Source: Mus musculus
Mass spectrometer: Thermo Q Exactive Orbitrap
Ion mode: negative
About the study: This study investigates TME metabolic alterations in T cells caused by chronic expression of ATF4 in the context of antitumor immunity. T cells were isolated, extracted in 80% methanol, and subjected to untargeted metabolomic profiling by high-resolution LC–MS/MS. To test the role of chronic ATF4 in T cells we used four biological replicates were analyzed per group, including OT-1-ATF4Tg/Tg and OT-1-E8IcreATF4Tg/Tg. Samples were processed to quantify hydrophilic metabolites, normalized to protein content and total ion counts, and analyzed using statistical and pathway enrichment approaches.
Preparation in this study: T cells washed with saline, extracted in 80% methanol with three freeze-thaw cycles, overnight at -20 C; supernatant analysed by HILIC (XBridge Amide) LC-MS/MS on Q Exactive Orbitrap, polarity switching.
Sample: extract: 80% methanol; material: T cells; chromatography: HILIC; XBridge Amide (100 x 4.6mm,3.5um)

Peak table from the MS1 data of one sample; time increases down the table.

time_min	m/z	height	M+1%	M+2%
12.35	687.0245	9.8e4	-	-
12.35	746.9892	9.4e4	-	-
12.35	222.9969	8.3e4	-	-
12.35	418.0401	8.1e4	-	-
12.35	304.9636	7.2e4	-	-
12.35	110.0247	6.1e4	-	-
12.38	294.0935	3.9e5	-	-
12.38	533.9915	3.8e5	-	-
12.38	141.0312	2.7e5	-	-
12.38	376.0971	2.1e5	-	-
12.38	674.0406	1.9e5	-	-
12.38	143.0233	1.7e5	-	-
12.38	690.9975	1.4e5	-	-
12.38	844.9707	1.1e5	-	-
12.38	614.9889	8.4e4	-	-
12.38	554.0413	7.0e4	-	-
12.41	223.0108	3.4e5	-	-
12.41	364.9790	2.1e5	-	-
12.41	141.0393	2.0e5	-	-
12.41	222.9813	9.7e4	-	-
12.43	305.0414	3.6e5	-	-
12.43	575.9979	2.0e5	-	-
12.43	838.5513	1.6e5	-	-
12.43	155.0327	1.3e5	-	-
12.43	304.8824	1.2e5	-	-
12.43	861.0024	1.1e5	-	-
12.43	586.9742	9.0e4	-	-
12.43	130.0705	6.3e4	-	-
12.43	386.8224	6.1e4	-	-
12.46	417.0368	4.2e5	-	-
12.46	850.0304	3.0e5	52	-
12.46	740.0061	2.8e5	-	-
12.46	686.5229	2.6e5	-	-
12.46	780.0059	2.5e5	74	-
12.46	223.0346	2.5e5	-	-
12.46	387.0525	2.3e5	-	-
12.46	563.0142	2.0e5	-	-
12.46	608.9910	1.9e5	-	-
12.46	862.0107	1.5e5	-	-
12.46	715.5427	1.5e5	-	-
12.46	208.0825	1.5e5	-	-
12.46	471.0086	1.4e5	-	-
12.46	668.9794	1.4e5	-	-
12.46	534.4930	1.2e5	-	-
12.46	362.0813	1.2e5	-	-
12.46	891.0299	1.2e5	-	-
12.46	493.9937	1.1e5	-	-
12.46	292.0024	9.7e4	-	-
12.49	756.0452	3.5e5	55	-
12.49	838.0495	3.3e5	-	-
12.49	731.0153	3.2e5	22	-
12.49	455.0134	3.1e5	-	-
12.49	82.0034	2.9e5	-	-
12.49	768.5275	2.7e5	-	-
12.49	280.0776	2.6e5	-	-
12.49	591.0252	2.6e5	-	-
12.49	526.9874	2.5e5	-	-
12.49	123.0451	2.4e5	-	-
12.49	645.5197	2.4e5	-	-
12.49	61.2273	2.3e5	-	-
12.49	70.3401	2.1e5	-	-
12.49	209.9997	2.1e5	-	-
12.49	305.5853	1.9e5	-	-
12.49	797.5488	1.7e5	-	-
12.49	809.5290	1.6e5	-	-
12.49	701.0264	1.6e5	-	-
12.49	76.2576	1.5e5	-	-
12.49	130.0834	1.3e5	-	-
12.49	553.9894	1.3e5	-	-
12.49	79.4520	1.1e5	-	-
12.49	528.9841	9.8e4	-	-
12.49	70.3390	9.7e4	-	-
12.49	96.7584	9.4e4	-	-
12.49	79.4508	8.5e4	-	-
12.49	112.9993	7.2e4	-	-
12.49	116.0679	6.3e4	-	-
12.49	201.1246	5.1e4	-	-
12.52	604.0149	4.1e5	-	-
12.52	537.0159	2.6e5	-	-
12.52	499.0394	2.6e5	-	-
12.52	387.0055	2.2e5	-	-
12.52	619.0221	1.5e5	-	-
12.52	101.0355	1.4e5	-	-
12.52	817.0134	1.3e5	-	-
12.52	627.9780	1.3e5	-	-
12.52	458.0998	1.2e5	-	-
12.52	750.9862	1.1e5	-	-
12.52	783.0310	8.6e4	-	-
12.52	129.0189	6.7e4	-	-
12.52	828.9946	6.5e4	-	-
12.52	201.0385	6.0e4	-	-
12.54	698.0022	3.9e5	-	-
12.54	791.9872	1.2e5	-	-
12.54	153.0670	8.3e4	-	-
12.57	130.2426	1.8e5	-	-
12.57	223.1108	1.7e5	-	-
12.57	281.2488	1.0e5	-	-
12.60	346.0194	3.2e5	-	-
12.60	264.0158	2.5e5	-	-
12.60	88.9371	1.0e5	-	-
12.60	322.9949	9.9e4	-	-
12.63	328.9845	3.0e5	-	-
12.63	130.0823	2.2e5	-	-
12.63	142.9958	1.6e5	-	-
12.63	253.2173	1.1e5	-	-
12.63	227.0048	7.1e4	-	-
12.63	532.9823	6.9e4	-	-
12.63	426.9616	5.0e4	-	-
12.65	162.0772	4.0e5	-	-
12.65	246.9810	3.7e5	-	-
12.65	180.0877	3.5e5	-	-
12.65	130.0509	2.6e5	-	-
12.65	320.9711	4.5e4	-	-
12.65	260.9758	4.5e4	-	-
12.65	60.0198	3.1e4	-	-
12.68	116.0757	6.8e4	-	-
12.68	368.9772	6.1e4	-	-
12.68	82.0301	2.4e4	-	-
12.71	549.9514	3.4e5	14	-
12.71	631.9578	1.9e5	-	-
12.71	713.9622	9.8e4	-	-
12.71	283.0287	7.1e4	-	-
12.71	196.9944	6.0e4	-	-
12.71	120.0666	5.4e4	-	-
12.71	156.9651	5.1e4	-	-
12.71	289.0329	3.7e4	-	-
12.71	87.0454	2.8e4	-	-
12.74	78.9592	1.9e5	-	-
12.74	154.0619	9.8e4	-	-
12.74	101.0607	3.5e4	-	-
12.74	184.0380	2.1e4	-	-
12.76	141.0631	2.0e5	-	-
12.76	172.9579	1.6e5	-	-
12.76	208.9345	1.2e5	-	-
12.76	528.9730	1.0e5	33	-
12.76	173.0043	8.1e4	-	-
12.76	130.9571	7.2e4	-	-
12.76	204.9704	5.7e4	-	-
12.76	130.1040	5.4e4	-	-
12.76	72.0091	5.3e4	-	-
12.76	156.9975	5.0e4	-	-
12.76	286.9736	4.3e4	-	-
12.76	116.9286	3.3e4	-	-
12.76	610.9651	3.2e4	-	-
12.76	78.9862	2.4e4	-	-
12.79	262.9548	5.6e4	-	-
12.82	89.0149	5.8e4	-	-
12.82	100.0402	2.3e4	-	-
12.88	141.0124	3.6e5	-	-
12.88	289.1151	1.7e5	-	-
12.88	89.0471	1.1e5	-	-
12.88	129.0192	7.4e4	-	-
12.88	89.0337	6.7e4	-	-
12.88	229.1554	4.3e4	-	-
12.88	240.9920	3.1e4	-	-
12.88	152.0646	3.0e4	-	-
12.88	116.0858	2.4e4	-	-
12.88	116.0577	2.1e4	-	-
12.90	92.0346	4.0e5	-	-
12.90	89.0219	2.9e5	-	-
12.90	318.5116	7.5e4	-	-
12.90	150.0397	4.8e4	-	-
12.90	180.0778	2.2e4	-	-
12.90	94.0298	2.0e4	-	-
12.93	116.0673	7.9e4	-	-
12.93	96.0091	3.6e4	-	-
12.93	222.9368	2.8e4	-	-
12.96	78.9592	2.1e5	-	-
12.96	130.0762	5.1e4	-	-
12.96	159.0774	3.6e4	-	-
12.99	130.0824	2.6e5	-	-
12.99	142.0407	2.9e4	-	-
13.02	543.9437	1.4e5	14	-
13.02	294.4844	9.7e4	-	-
13.02	402.0109	9.2e4	-	-
13.02	538.9594	7.0e4	-	-
13.02	259.0220	5.2e4	-	-
13.02	159.0298	3.4e4	-	-
13.02	143.1076	3.4e4	-	-
13.02	308.4910	3.1e4	-	-
13.02	550.9538	2.5e4	-	-
13.02	144.0411	2.2e4	-	-
13.05	609.9624	8.8e4	-	-
13.05	516.9726	6.5e4	40	-
13.05	202.0261	4.5e4	-	-
13.05	647.9307	3.7e4	-	-
13.05	211.1087	3.0e4	-	-
13.05	319.0436	3.0e4	-	-
13.05	143.0827	2.7e4	-	-
13.08	587.9797	2.5e5	25	15
13.08	130.1271	1.2e5	-	-
13.08	129.0192	8.6e4	-	-
13.08	264.4739	7.3e4	-	-
13.08	565.9273	6.9e4	-	-
13.08	301.4746	6.0e4	-	-
13.08	220.0825	5.9e4	-	-
13.08	252.9921	4.6e4	-	-
13.08	174.9924	4.4e4	-	-
13.08	311.4692	3.3e4	-	-
13.08	528.4671	2.8e4	-	-
13.08	118.8985	2.6e4	-	-
13.08	218.0061	2.5e4	-	-
13.08	88.0123	2.4e4	-	-
13.08	134.9436	2.4e4	-	-
13.10	263.9761	9.3e4	-	-
13.10	176.9837	2.8e4	-	-
13.10	546.9456	2.5e4	-	-
13.13	119.0393	4.8e4	-	-
13.13	156.9976	4.8e4	-	-
13.13	119.0315	4.2e4	-	-
13.13	184.0016	2.7e4	-	-
13.13	625.9406	2.5e4	-	-
13.13	189.0670	2.3e4	-	-
13.16	89.0150	8.0e4	-	-
13.16	141.0628	7.0e4	-	-
13.16	130.0969	4.5e4	-	-
13.16	141.0375	3.3e4	-	-
13.16	136.9910	2.7e4	-	-
13.19	178.9727	1.6e5	-	-
13.19	742.0720	6.7e4	-	-
13.19	169.0981	3.6e4	-	-
13.22	217.0029	2.6e5	-	-
13.22	526.9248	9.3e4	-	-
13.22	89.0335	7.8e4	-	-
13.22	203.0230	6.3e4	-	-
13.22	173.0819	5.7e4	-	-
13.22	119.0304	4.2e4	-	-
13.22	586.9343	3.3e4	-	-
13.22	124.0504	3.1e4	-	-
13.22	566.9522	3.1e4	-	-
13.22	141.0668	3.0e4	-	-
13.22	158.0610	2.8e4	-	-
13.22	132.0301	2.7e4	-	-
13.22	92.0256	2.3e4	-	-
13.22	296.9776	2.1e4	-	-
13.25	130.0826	2.5e5	-	-
13.25	483.9645	2.0e5	-	-
13.25	282.4731	9.8e4	-	-
13.25	116.0676	7.9e4	-	-
13.25	505.4590	3.2e4	-	-
13.28	130.1265	1.0e5	-	-
13.28	135.0662	2.8e4	-	-
13.28	173.1182	2.6e4	-	-
13.28	213.0879	2.5e4	-	-
13.30	116.0763	7.8e4	-	-
13.30	89.0153	6.9e4	-	-
13.30	252.4625	4.5e4	-	-
13.30	112.0516	2.8e4	-	-
13.30	116.0796	2.6e4	-	-
13.30	176.0927	2.3e4	-	-
13.30	115.0765	2.3e4	-	-
13.33	128.0717	1.7e5	-	-
13.33	535.0834	8.4e4	40	-
13.33	89.0343	8.3e4	-	-
13.33	326.1106	6.6e4	-	-
13.33	130.1041	6.1e4	-	-
13.33	130.0966	5.0e4	-	-
13.33	140.0355	4.7e4	-	-
13.33	153.0305	3.2e4	-	-
13.33	260.1121	3.0e4	-	-
13.33	289.9608	2.4e4	-	-
13.33	170.0821	2.1e4	-	-
13.36	89.1127	3.4e5	-	-
13.36	88.9361	2.2e5	-	-
13.36	129.9309	1.7e5	-	-
13.36	226.0294	1.5e5	22	-
13.36	130.0479	1.0e5	-	-
13.36	453.0661	7.8e4	-	-
13.36	115.9399	5.8e4	-	-
13.36	136.8916	4.8e4	-	-
13.36	118.8980	2.9e4	-	-
13.36	158.9118	2.1e4	-	-
13.39	130.2429	2.7e5	-	-
13.39	442.0170	1.3e5	-	-
13.39	119.1711	4.9e4	-	-
13.39	88.8490	4.7e4	-	-
13.39	131.0542	2.6e4	-	-
13.45	155.0825	4.6e4	-	-
13.45	349.0543	2.5e4	-	-
13.45	166.0509	2.2e4	-	-
13.45	124.0508	2.1e4	-	-
13.48	131.0463	2.9e4	-	-
13.48	146.0821	2.8e4	-	-
13.48	265.0745	2.4e4	-	-
13.48	132.0568	2.3e4	-	-
13.48	100.0402	2.1e4	-	-
13.48	160.9115	2.0e4	-	-
13.50	633.1287	1.2e5	-	-
13.50	71.0139	8.5e4	-	-
13.50	282.9705	6.4e4	-	-
13.50	306.0664	6.0e4	-	-
13.50	156.9976	5.1e4	-	-
13.50	128.0304	3.0e4	-	-
13.53	281.9721	4.1e5	22	-
13.53	251.9615	2.1e5	-	-
13.53	89.0477	1.4e5	-	-
13.53	89.0026	1.4e5	-	-
13.53	130.1271	1.0e5	-	-
13.53	403.9987	7.7e4	-	-
13.53	542.8985	5.6e4	-	-
13.53	252.9602	4.3e4	-	-
13.53	60.0198	3.0e4	-	-
13.53	199.0975	2.2e4	-	-
13.56	520.9165	1.1e5	-	-
13.56	89.0338	6.3e4	-	-
13.56	493.9453	4.1e4	-	-
13.56	85.0298	3.4e4	-	-
13.56	182.0571	2.9e4	-	-
13.56	141.0072	2.1e4	-	-
13.59	564.9528	1.6e5	25	19
13.59	484.9656	7.5e4	-	-
13.59	102.0560	5.7e4	-	-
13.59	134.0175	5.4e4	-	-
13.59	241.4786	4.4e4	42	-
13.59	195.0873	3.2e4	-	-
13.62	89.1131	2.6e5	-	-
13.62	147.0298	1.1e5	-	-
13.62	89.0150	8.6e4	-	-
13.62	92.9747	6.2e4	-	-
13.62	252.4625	5.9e4	-	-
13.62	156.9976	4.4e4	-	-
13.62	243.0620	3.8e4	-	-
13.62	624.9043	3.2e4	-	-
13.62	170.0570	2.3e4	-	-
13.62	671.0843	2.1e4	-	-
13.65	88.9361	2.2e5	-	-
13.65	111.0087	5.7e4	-	-
13.65	115.9399	5.3e4	-	-
13.65	143.0542	4.8e4	-	-
13.65	649.1025	4.6e4	-	-
13.65	465.9822	3.0e4	-	-
13.65	116.0573	2.3e4	-	-
13.65	118.0410	2.2e4	-	-
13.65	151.0234	2.2e4	-	-
13.65	87.0454	2.0e4	-	-
13.68	129.0193	1.5e5	-	-
13.68	116.0768	7.8e4	-	-
13.68	115.0036	5.5e4	-	-
13.68	220.9708	2.5e4	-	-
13.68	203.1037	2.2e4	-	-
13.68	655.1100	2.2e4	-	-
13.70	207.0508	2.3e4	-	-
13.73	124.0499	2.1e4	-	-
13.76	78.9592	2.3e5	-	-
13.76	127.0013	9.8e4	-	-
13.76	116.0674	8.0e4	-	-
13.76	267.2327	2.8e4	-	-
13.79	130.0511	3.4e5	-	-
13.79	129.0193	1.7e5	-	-
13.79	503.9587	9.7e4	-	-
13.82	240.4847	1.4e5	-	-
13.82	179.0825	3.0e4	-	-
13.85	89.1128	3.1e5	-	-
13.85	130.2430	2.2e5	-	-
13.85	88.9368	1.8e5	-	-
13.85	129.9328	1.4e5	-	-
13.85	89.0016	1.4e5	-	-
13.85	116.2029	8.4e4	-	-
13.85	228.0642	3.1e4	-	-
13.85	128.1875	2.7e4	-	-
13.85	525.9399	2.4e4	-	-
13.85	129.2096	2.3e4	-	-
13.85	543.9431	2.1e4	-	-
13.88	130.0923	2.7e5	-	-
13.88	116.0757	8.3e4	-	-
13.88	156.9976	4.2e4	-	-
13.88	116.0798	2.3e4	-	-
13.88	276.9493	2.2e4	-	-
13.90	126.0197	3.0e4	-	-
13.90	112.0234	2.7e4	-	-
13.90	165.0783	2.3e4	-	-
13.90	199.1338	2.1e4	-	-
13.90	295.1398	2.0e4	-	-
13.93	116.0675	8.1e4	-	-
13.93	89.0434	3.5e4	-	-
13.93	284.2674	3.1e4	-	-
13.93	130.0662	2.2e4	-	-
13.96	89.0220	3.4e5	-	-
13.96	171.0775	4.3e4	-	-
13.96	139.0149	2.9e4	-	-
13.96	196.9942	2.6e4	-	-
13.96	260.9754	2.3e4	-	-
13.96	118.9998	2.2e4	-	-
13.99	89.0020	1.5e5	-	-
13.99	129.0508	2.9e4	-	-
14.02	89.0338	9.6e4	-	-
14.02	130.1035	6.6e4	-	-
14.02	156.9976	4.3e4	-	-
14.02	86.0251	2.7e4	-	-
14.05	89.0472	1.2e5	-	-
14.05	154.9282	2.8e4	-	-
14.05	160.9114	2.6e4	-	-
14.05	176.0928	2.4e4	-	-
14.08	130.0475	9.9e4	-	-
14.08	157.0618	6.9e4	-	-
14.08	60.0196	2.6e4	-	-
14.08	156.9840	2.6e4	-	-
14.11	130.0824	2.5e5	-	-
14.11	402.0112	2.4e5	11	-
14.11	519.9326	5.3e4	-	-
